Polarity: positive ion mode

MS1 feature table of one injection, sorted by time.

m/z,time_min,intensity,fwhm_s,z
535.491,15.78,4.5e1,14,-
600.531,15.78,4.4e1,4,-
572.502,15.78,4.3e1,16,-
494.463,15.78,4.2e1,10,-
482.458,15.78,3.9e1,8,-
527.517,15.78,3.6e1,9,-
339.335,15.78,2.9e1,5,-
514.511,15.78,2.9e1,3,-
507.469,15.78,2.0e1,6,-
586.520,15.79,4.9e1,22,-
112.513,15.79,4.5e1,19,-
605.562,15.79,4.3e1,11,-
663.638,15.79,3.9e1,6,-
573.379,15.79,2.0e1,5,-
565.539,15.80,6.2e1,13,-
630.573,15.80,6.1e1,13,-
650.649,15.80,5.2e1,6,-
614.554,15.80,4.9e1,13,-
556.557,15.80,4.8e1,5,-
539.530,15.80,4.5e1,6,-
619.577,15.80,3.9e1,9,-
143.064,15.80,3.0e1,13,-
607.407,15.80,1.9e1,4,-
601.256,15.80,1.8e1,3,-
284.905,15.80,1.8e1,8,-
560.503,15.81,7.0e1,25,-
140.991,15.81,5.6e1,16,-
520.476,15.81,5.2e1,5,-
700.657,15.81,3.6e1,8,-
690.671,15.81,3.5e1,7,1
686.632,15.81,3.4e1,4,-
138.972,15.81,2.8e1,6,-
696.608,15.81,2.5e1,5,-
103.954,15.81,2.2e1,27,-
144.981,15.81,7.9e1,9,-
555.552,15.81,4.6e1,35,-
506.448,15.81,3.9e1,7,-
602.547,15.82,7.7e1,17,-
141.979,15.82,5.8e1,9,-
644.588,15.82,5.7e1,9,1
642.584,15.82,5.1e1,11,-
672.633,15.82,3.6e1,3,-
354.185,15.82,3.4e1,7,-
684.615,15.82,2.7e1,4,-
653.666,15.82,2.2e1,4,-
655.582,15.82,1.7e1,7,-
510.490,15.83,7.1e1,27,-
534.486,15.83,6.7e1,15,-
595.582,15.83,5.9e1,12,-
520.472,15.83,5.5e1,10,-
494.455,15.83,4.5e1,7,-
182.960,15.84,4.7e1,15,-
532.468,15.84,4.6e1,16,-
665.651,15.84,3.0e1,8,-
529.362,15.84,2.9e1,7,-
499.494,15.84,2.3e1,8,-
540.535,15.85,8.4e1,19,-
546.488,15.85,5.4e1,21,-
145.953,15.85,3.5e1,3,-
573.499,15.85,3.4e1,9,-
659.631,15.85,2.2e1,6,-
646.605,15.86,6.2e1,7,-
569.573,15.86,5.1e1,4,-
597.597,15.86,3.9e1,14,-
656.589,15.86,3.9e1,13,-
583.589,15.86,2.9e1,5,-
639.650,15.86,2.7e1,6,-
110.017,15.86,1.9e1,16,-
519.464,15.86,1.8e1,6,-
610.608,15.86,6.6e1,5,-
609.591,15.86,4.7e1,7,-
586.529,15.86,4.7e1,5,-
537.513,15.86,4.1e1,4,-
484.478,15.86,3.4e1,11,-
601.521,15.86,3.0e1,3,-
142.989,15.86,2.5e1,11,-
698.645,15.86,2.4e1,4,-
636.628,15.87,7.8e1,16,-
582.575,15.87,7.6e1,8,-
628.565,15.87,5.3e1,7,-
672.629,15.87,4.3e1,3,-
556.570,15.87,4.2e1,6,-
555.547,15.87,4.2e1,4,-
509.474,15.87,2.6e1,5,-
485.334,15.88,4.5e1,13,-
603.555,15.88,3.9e1,17,-
561.501,15.88,3.4e1,14,-
641.573,15.88,1.7e1,5,-
548.511,15.89,7.8e1,3,-
633.598,15.89,5.0e1,5,-
551.526,15.89,4.9e1,4,-
482.461,15.89,3.6e1,5,-
535.478,15.89,3.3e1,4,-
500.510,15.89,2.7e1,5,-
454.421,15.89,1.9e1,5,-
588.526,15.90,7.6e1,7,-
644.598,15.90,5.4e1,16,-
647.610,15.90,3.6e1,13,-
113.013,15.90,3.2e1,2,-
165.986,15.90,1.9e1,3,-
678.642,15.91,4.3e1,4,-
544.481,15.91,3.5e1,5,-
136.018,15.91,1.8e1,8,-
593.570,15.92,6.9e1,8,-
143.956,15.92,6.9e1,8,-
664.644,15.92,5.1e1,6,-
614.540,15.92,4.6e1,3,-
577.536,15.92,4.4e1,4,-
598.504,15.92,3.1e1,7,-
443.326,15.92,2.5e1,4,-
129.983,15.92,1.7e1,8,-
636.618,15.92,8.1e1,20,-
596.592,15.92,7.4e1,21,-
650.637,15.92,7.1e1,14,-
621.594,15.92,4.4e1,7,-
494.452,15.92,3.9e1,4,-
583.577,15.92,3.2e1,5,-
591.543,15.93,5.4e1,6,-
663.637,15.93,3.7e1,6,-
690.667,15.93,3.4e1,3,-
679.683,15.93,2.1e1,6,-
553.537,15.94,5.6e1,32,-
704.673,15.94,3.3e1,3,-
584.490,15.94,2.8e1,5,-
427.305,15.94,2.7e1,4,-
103.956,15.94,2.5e1,5,-
712.658,15.94,2.2e1,6,-
716.679,15.94,2.1e1,5,-
687.641,15.94,1.9e1,5,-
700.664,15.95,3.3e1,13,-
631.585,15.95,3.2e1,7,-
611.624,15.95,3.1e1,4,-
677.657,15.95,2.8e1,6,-
615.543,15.95,2.7e1,4,-
100.008,15.95,2.2e1,6,-
486.503,15.95,2.0e1,5,-
638.629,15.96,5.7e1,5,1
688.645,15.96,4.9e1,11,-
549.508,15.96,4.7e1,12,-
633.589,15.96,3.2e1,4,-
558.493,15.96,3.1e1,4,-
547.488,15.96,2.8e1,6,-
471.334,15.96,2.3e1,4,-
341.257,15.96,1.9e1,4,-
499.499,15.96,1.8e1,8,-
472.467,15.96,1.8e1,8,-
685.644,15.96,1.7e1,5,-
143.959,15.97,6.4e1,6,-
600.539,15.97,5.6e1,10,-
441.303,15.97,4.6e1,12,-
506.452,15.97,3.5e1,6,-
637.626,15.97,3.3e1,4,-
573.499,15.97,2.0e1,5,-
497.474,15.97,1.9e1,6,-
644.606,15.97,5.3e1,3,-
607.586,15.97,4.8e1,6,-
602.551,15.98,7.6e1,11,-
591.558,15.98,4.7e1,14,-
583.590,15.98,3.7e1,5,-
158.960,15.98,3.3e1,5,-
145.951,15.98,2.7e1,3,-
509.475,15.98,2.6e1,5,-
103.953,15.98,2.5e1,4,-
652.650,15.99,5.8e1,16,-
581.567,15.99,5.5e1,7,-
430.907,15.99,3.3e1,4,-
706.689,15.99,2.9e1,3,-
636.626,16.00,8.4e1,4,-
646.612,16.00,7.2e1,22,-
630.581,16.00,6.9e1,16,-
584.602,16.00,3.4e1,11,-
528.534,16.00,3.2e1,4,-
648.628,16.01,6.7e1,4,1
520.466,16.01,5.2e1,4,-
600.534,16.01,4.6e1,8,-
494.452,16.01,3.3e1,8,-
548.506,16.02,7.9e1,12,-
648.619,16.02,7.1e1,12,-
662.640,16.02,6.4e1,65,-
512.499,16.02,6.2e1,6,-
624.620,16.02,6.0e1,6,-
623.610,16.02,4.7e1,4,-
186.978,16.02,3.7e1,8,-
633.600,16.02,3.4e1,6,-
668.590,16.02,3.2e1,3,-
641.586,16.02,3.2e1,6,-
558.488,16.02,3.1e1,4,-
611.604,16.02,3.0e1,4,-
659.604,16.02,2.6e1,6,-
518.452,16.02,2.6e1,4,-
684.640,16.02,2.6e1,2,-
600.394,16.02,2.6e1,3,-
627.554,16.02,1.8e1,6,-
570.576,16.02,3.7e1,8,-
643.595,16.02,2.8e1,4,-
605.564,16.03,5.5e1,16,-
397.283,16.03,4.9e1,11,-
338.337,16.03,3.8e1,3,-
694.689,16.03,2.7e1,8,-
669.606,16.03,2.0e1,4,-
250.176,16.04,6.2e1,4,-
184.982,16.04,5.8e1,13,-
367.277,16.04,5.7e1,5,-
676.656,16.04,5.5e1,26,-
569.561,16.04,4.8e1,6,-
656.595,16.04,3.9e1,15,-
141.976,16.04,3.6e1,5,-
619.588,16.05,5.1e1,5,-
332.282,16.05,4.8e1,5,-
532.475,16.05,3.6e1,5,-
504.440,16.05,2.9e1,4,-
570.468,16.05,2.1e1,3,-
485.345,16.05,1.8e1,3,-
582.577,16.06,8.1e1,14,1
143.955,16.06,5.5e1,7,-
140.994,16.06,4.6e1,4,-
541.536,16.06,4.1e1,4,-
637.631,16.06,3.8e1,6,-
513.493,16.06,2.9e1,5,-
728.689,16.06,2.4e1,20,-
483.455,16.06,1.9e1,5,-
642.581,16.07,4.6e1,9,-
222.145,16.07,3.9e1,6,-
549.498,16.07,3.7e1,3,-
704.673,16.07,3.5e1,3,-
597.608,16.07,3.5e1,4,-
629.562,16.07,2.7e1,4,-
671.599,16.07,2.4e1,6,-
509.484,16.07,2.3e1,4,-
705.691,16.07,2.0e1,3,-
470.455,16.07,2.0e1,4,-
540.541,16.08,6.9e1,3,-
574.513,16.08,6.6e1,6,-
609.605,16.08,4.8e1,9,-
614.546,16.08,4.6e1,5,-
628.570,16.08,4.6e1,5,-
647.619,16.08,3.5e1,4,-
265.956,16.08,3.2e1,10,-
143.065,16.08,3.1e1,20,-
631.573,16.08,2.8e1,4,-
937.548,16.08,2.6e1,4,-
492.446,16.08,2.3e1,6,-
581.573,16.08,6.0e1,11,-
664.641,16.08,5.4e1,5,-
496.472,16.08,5.0e1,20,-
480.437,16.08,2.9e1,5,-
673.639,16.08,2.3e1,5,-
616.561,16.09,7.2e1,13,-
621.602,16.09,5.6e1,7,-
430.898,16.09,3.4e1,11,-
530.455,16.09,2.3e1,6,-
226.950,16.10,7.2e1,4,-
595.582,16.10,5.6e1,18,-
674.649,16.10,4.7e1,11,-
677.646,16.10,3.9e1,3,-
659.625,16.10,2.6e1,3,-
182.964,16.10,2.4e1,4,-
548.495,16.11,6.1e1,7,-
565.538,16.11,5.4e1,9,-
587.520,16.11,3.2e1,5,-
647.604,16.11,3.1e1,4,-
702.848,16.11,1.9e1,16,-
510.491,16.12,6.5e1,18,-
512.505,16.12,5.9e1,17,-
498.489,16.12,4.6e1,10,-
546.490,16.12,4.6e1,4,-
541.534,16.12,3.0e1,3,-
514.531,16.12,2.0e1,7,-
698.656,16.12,1.8e1,5,-
610.617,16.13,6.6e1,3,-
526.517,16.13,6.3e1,10,-
534.488,16.13,5.6e1,7,1
158.963,16.13,4.9e1,17,-
730.699,16.13,2.3e1,5,-
644.593,16.13,6.8e1,9,-
648.627,16.13,6.5e1,4,-
551.518,16.13,4.9e1,9,-
684.620,16.13,3.1e1,8,-
634.843,16.13,1.9e1,5,-
536.505,16.14,8.2e1,32,1
616.573,16.14,7.6e1,4,-
593.568,16.14,6.7e1,18,-
508.476,16.14,5.4e1,7,-
690.670,16.14,4.9e1,17,-
539.513,16.14,4.8e1,8,-
617.563,16.14,4.4e1,11,-
556.551,16.14,3.9e1,5,-
612.630,16.14,2.7e1,3,-
113.012,16.14,2.3e1,17,-
470.448,16.14,1.9e1,7,-
144.979,16.15,8.2e1,76,-
588.531,16.15,6.8e1,11,-
678.672,16.15,4.8e1,7,-
146.979,16.15,4.6e1,18,-
688.654,16.15,4.6e1,20,-
637.620,16.15,3.7e1,6,-
651.647,16.15,2.9e1,9,-
547.491,16.15,2.8e1,3,-
527.517,16.15,2.4e1,4,-
708.717,16.15,2.1e1,3,-
630.580,16.16,6.3e1,50,-
624.626,16.16,6.2e1,6,-
672.629,16.16,4.2e1,15,-
140.991,16.16,3.7e1,5,-
482.462,16.16,3.2e1,3,-
651.635,16.17,3.8e1,5,-
645.588,16.17,3.1e1,5,-
693.699,16.17,2.2e1,9,-
606.374,16.17,2.0e1,5,-
136.015,16.17,1.8e1,8,-
596.590,16.18,6.9e1,4,1
572.513,16.18,3.2e1,4,-
523.492,16.18,3.2e1,6,-
427.295,16.18,3.2e1,7,-
601.532,16.18,2.6e1,8,-
413.266,16.19,4.3e1,4,-
525.504,16.19,3.7e1,5,-
654.649,16.19,3.0e1,3,-
587.522,16.19,2.8e1,7,-
685.428,16.19,1.9e1,4,-
726.670,16.19,1.7e1,12,-
265.955,16.19,3.7e1,7,-
509.475,16.19,3.0e1,12,-
689.655,16.19,2.6e1,3,-
492.450,16.19,2.5e1,9,-
290.200,16.20,5.7e1,5,-
659.615,16.20,3.2e1,5,-
629.571,16.20,2.6e1,5,-
554.553,16.21,8.2e1,6,-
616.564,16.21,7.8e1,5,-
556.565,16.21,4.1e1,6,-
631.579,16.21,3.0e1,4,-
657.608,16.21,2.5e1,6,-
480.445,16.21,2.5e1,5,-
687.652,16.21,2.2e1,4,-
102.085,16.21,1.8e1,4,-
146.974,16.22,4.5e1,9,-
672.619,16.22,4.4e1,5,-
628.568,16.23,4.9e1,7,-
542.556,16.23,4.4e1,5,-
572.499,16.23,3.3e1,6,-
547.501,16.23,3.0e1,6,-
540.530,16.24,7.8e1,9,-
430.906,16.24,4.5e1,12,-
583.586,16.24,4.4e1,5,-
139.986,16.24,4.1e1,14,-
586.503,16.24,4.1e1,4,-
635.618,16.24,3.9e1,5,-
362.915,16.24,3.1e1,8,-
497.475,16.24,2.0e1,5,-
385.276,16.24,1.7e1,4,-
676.651,16.24,5.0e1,10,-
139.982,16.24,4.9e1,10,-
626.555,16.24,4.6e1,5,-
621.602,16.24,4.6e1,3,-
614.544,16.24,4.3e1,6,-
533.471,16.24,2.7e1,4,-
576.531,16.25,7.7e1,5,-
569.574,16.25,3.7e1,6,-
656.598,16.25,3.7e1,5,-
525.516,16.25,2.9e1,7,-
636.630,16.26,7.4e1,14,-
646.605,16.26,6.3e1,4,-
610.612,16.26,5.5e1,3,-
567.543,16.26,4.6e1,4,-
670.611,16.26,4.3e1,13,-
631.587,16.26,4.1e1,6,-
611.609,16.26,3.7e1,10,-
413.261,16.26,3.1e1,4,-
519.464,16.26,2.2e1,4,-
111.514,16.26,2.2e1,6,-
712.667,16.26,2.0e1,7,-
560.506,16.27,5.6e1,4,-
182.963,16.27,2.2e1,4,-
521.482,16.27,1.9e1,3,-
550.525,16.28,8.3e1,3,-
596.590,16.28,7.5e1,6,-
662.633,16.28,6.2e1,6,-
664.660,16.28,5.5e1,10,-
633.599,16.28,4.7e1,6,-
612.623,16.28,2.6e1,3,-
140.992,16.28,2.4e1,9,-
518.833,16.28,2.3e1,2,-
646.611,16.29,6.6e1,8,-
581.564,16.29,6.0e1,10,-
633.134,16.29,4.3e1,5,1
506.451,16.29,4.2e1,6,-
584.489,16.29,2.4e1,4,-
663.652,16.30,3.6e1,7,-
656.589,16.30,3.5e1,5,-
640.567,16.30,2.6e1,5,-
654.576,16.30,2.3e1,5,-
638.641,16.30,6.5e1,6,-
526.524,16.30,5.9e1,3,-
607.576,16.30,5.4e1,9,-
567.552,16.30,4.7e1,6,-
637.632,16.30,4.3e1,11,-
542.535,16.30,4.0e1,5,-
570.563,16.30,3.5e1,5,-
393.278,16.30,1.9e1,3,-
